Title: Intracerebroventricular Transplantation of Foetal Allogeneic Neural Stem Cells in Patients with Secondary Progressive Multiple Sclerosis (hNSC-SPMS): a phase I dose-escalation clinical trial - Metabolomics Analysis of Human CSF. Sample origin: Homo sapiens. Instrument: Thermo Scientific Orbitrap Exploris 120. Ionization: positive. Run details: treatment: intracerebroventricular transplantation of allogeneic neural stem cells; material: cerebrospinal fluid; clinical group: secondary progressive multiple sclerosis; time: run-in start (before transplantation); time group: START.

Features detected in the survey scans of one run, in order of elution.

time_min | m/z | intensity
0.61 | 221.618 | 9.2e4
0.61 | 426.954 | 8.1e4
0.61 | 243.554 | 7.1e4
0.61 | 181.072 | 6.4e4
0.62 | 107.040 | 2.2e5
0.62 | 154.036 | 2.2e5
0.62 | 182.962 | 2.1e5
0.62 | 171.044 | 1.8e5
0.62 | 245.995 | 1.4e5
0.62 | 111.061 | 1.1e5
0.62 | 112.056 | 1.0e5
0.62 | 355.980 | 9.4e4
0.62 | 288.956 | 9.0e4
0.62 | 239.016 | 8.9e4
0.62 | 130.522 | 8.4e4
0.62 | 68.982 | 7.5e4
0.62 | 286.958 | 3.1e5
0.62 | 146.165 | 2.9e5
0.62 | 130.086 | 2.6e5
0.62 | 309.975 | 2.2e5
0.62 | 133.097 | 1.9e5
0.62 | 140.028 | 1.6e5
0.62 | 287.959 | 1.1e5
0.62 | 160.181 | 9.3e4
0.62 | 291.976 | 4.7e5
0.62 | 404.923 | 4.6e5
0.63 | 250.950 | 4.0e5
0.63 | 472.911 | 3.2e5
0.63 | 177.996 | 2.2e5
0.63 | 426.917 | 2.1e5
0.63 | 494.905 | 1.6e5
0.63 | 562.892 | 1.4e5
0.63 | 266.927 | 1.1e5
0.63 | 658.874 | 7.5e5
0.63 | 590.887 | 7.4e5
0.63 | 140.068 | 6.4e5
0.63 | 304.894 | 3.8e5
0.63 | 749.357 | 2.5e5
0.63 | 727.864 | 2.2e5
0.63 | 334.915 | 2.0e5
0.63 | 470.890 | 1.9e5
0.63 | 402.903 | 1.8e5
0.63 | 646.875 | 1.8e5
0.63 | 728.861 | 1.7e5
0.63 | 681.371 | 1.6e5
0.63 | 606.865 | 1.6e5
0.63 | 674.852 | 1.4e5
0.63 | 508.857 | 1.4e5
0.63 | 864.837 | 1.2e5
0.64 | 220.934 | 6.3e5
0.64 | 714.863 | 5.4e5
0.64 | 782.851 | 5.0e5
0.64 | 850.838 | 4.2e5
0.64 | 817.345 | 2.9e5
0.64 | 440.869 | 2.5e5
0.64 | 885.333 | 2.4e5
0.64 | 790.839 | 2.2e5
0.64 | 851.339 | 2.0e5
0.64 | 298.187 | 2.0e5
0.64 | 919.327 | 1.9e5
0.64 | 688.858 | 1.8e5
0.64 | 742.839 | 1.4e5
0.64 | 156.042 | 1.4e5
0.64 | 798.826 | 1.0e5
0.64 | 726.362 | 6.9e5
0.64 | 794.349 | 5.6e5
0.64 | 293.209 | 5.2e5
0.64 | 424.897 | 4.7e5
0.64 | 356.910 | 4.4e5
0.64 | 185.042 | 4.1e5
0.64 | 930.324 | 4.0e5
0.64 | 665.861 | 3.8e5
0.64 | 560.872 | 3.7e5
0.64 | 628.859 | 3.5e5
0.64 | 918.825 | 3.5e5
0.64 | 191.077 | 3.5e5
0.64 | 624.380 | 2.7e5
0.64 | 372.882 | 2.3e5
0.64 | 319.224 | 2.1e5
0.64 | 824.832 | 2.0e5
0.64 | 734.350 | 2.0e5
0.64 | 722.852 | 1.9e5
0.64 | 953.320 | 1.8e5
0.64 | 185.115 | 1.7e5
0.64 | 337.075 | 1.6e5
0.64 | 209.078 | 1.5e5
0.64 | 858.827 | 1.4e5
0.64 | 644.832 | 1.4e5
0.64 | 802.337 | 1.3e5
0.64 | 610.916 | 1.2e5
0.64 | 463.027 | 1.2e5
0.64 | 325.235 | 9.8e4
0.64 | 599.002 | 8.9e4
0.64 | 757.345 | 7.9e4
0.64 | 307.188 | 6.7e4
0.65 | 952.819 | 7.6e5
0.65 | 846.826 | 7.1e5
0.65 | 642.863 | 6.6e5
0.65 | 692.368 | 6.2e5
0.65 | 760.355 | 6.2e5
0.65 | 835.829 | 6.1e5
0.65 | 963.816 | 5.8e5
0.65 | 365.193 | 5.4e5
0.65 | 492.884 | 5.3e5
0.65 | 767.842 | 5.3e5
0.65 | 601.384 | 4.8e5
0.65 | 862.336 | 4.5e5
0.65 | 801.835 | 4.3e5
0.65 | 699.855 | 4.3e5
0.65 | 561.128 | 4.0e5
0.65 | 696.846 | 3.7e5
0.65 | 869.822 | 3.7e5
0.65 | 411.094 | 3.2e5
0.65 | 896.830 | 3.1e5
0.65 | 707.169 | 2.9e5
0.65 | 764.833 | 2.7e5
0.65 | 631.867 | 2.6e5
0.65 | 327.052 | 2.2e5
0.65 | 900.808 | 2.1e5
0.65 | 836.330 | 1.8e5
0.65 | 597.873 | 1.7e5
0.65 | 741.835 | 1.6e5
0.65 | 666.362 | 1.5e5
0.65 | 829.344 | 1.3e5
0.65 | 892.820 | 1.3e5
0.65 | 181.083 | 1.3e5
0.65 | 880.819 | 7.3e5
0.65 | 650.850 | 7.3e5
0.65 | 161.128 | 6.9e5
0.65 | 310.913 | 6.9e5
0.65 | 718.838 | 6.2e5
0.65 | 733.848 | 6.0e5
0.65 | 914.813 | 5.9e5
0.65 | 854.813 | 4.8e5
0.65 | 786.825 | 4.8e5
0.65 | 174.938 | 4.1e5
0.65 | 779.340 | 3.5e5
0.65 | 832.821 | 2.9e5
0.65 | 106.951 | 2.7e5
0.65 | 169.095 | 2.5e5
0.65 | 152.947 | 2.2e5
0.65 | 383.204 | 1.9e5
0.65 | 922.801 | 1.8e5
0.65 | 291.193 | 1.7e5
0.65 | 467.102 | 1.5e5
0.65 | 406.953 | 1.4e5
0.66 | 381.298 | 3.2e5
0.66 | 321.240 | 3.1e5
0.66 | 106.027 | 1.3e5
0.66 | 122.058 | 1.3e5
0.66 | 178.059 | 1.3e5
0.66 | 287.070 | 3.1e5
0.66 | 183.110 | 3.0e5
0.66 | 200.041 | 2.1e5
0.66 | 493.202 | 1.8e5
0.66 | 193.131 | 1.4e5
0.66 | 714.672 | 7.6e5
0.66 | 441.189 | 3.6e5
0.66 | 211.142 | 3.0e5
0.66 | 166.047 | 1.5e5
0.66 | 575.106 | 1.4e5
0.66 | 649.125 | 1.2e5
0.66 | 277.214 | 1.2e5
0.67 | 224.865 | 7.5e5
0.67 | 560.132 | 6.3e5
0.67 | 328.802 | 5.0e5
0.67 | 487.109 | 2.4e5
0.67 | 554.646 | 7.0e5
0.67 | 340.782 | 6.2e5
0.67 | 456.700 | 5.5e5
0.67 | 562.634 | 5.5e5
0.67 | 458.697 | 4.8e5
0.67 | 142.901 | 4.1e5
0.67 | 446.717 | 3.6e5
0.67 | 259.028 | 1.7e5
0.67 | 112.896 | 1.6e5
0.68 | 786.437 | 7.6e5
0.68 | 506.626 | 7.6e5
0.68 | 330.753 | 7.5e5
0.68 | 722.487 | 7.4e5
0.68 | 306.958 | 7.4e5
0.68 | 504.629 | 7.2e5
0.68 | 544.617 | 6.6e5
0.68 | 225.035 | 6.3e5
0.68 | 564.585 | 6.2e5
0.68 | 364.916 | 6.1e5
0.68 | 378.729 | 6.0e5
0.68 | 332.750 | 5.7e5
0.68 | 450.665 | 5.5e5
0.68 | 668.523 | 5.4e5
0.68 | 566.582 | 5.3e5
0.68 | 366.913 | 5.3e5
0.68 | 508.624 | 5.1e5
0.68 | 386.715 | 5.0e5
0.68 | 274.792 | 4.9e5
0.68 | 424.872 | 4.8e5
0.68 | 422.875 | 4.8e5
0.68 | 562.588 | 4.7e5
0.68 | 308.955 | 4.6e5
0.68 | 798.417 | 4.6e5
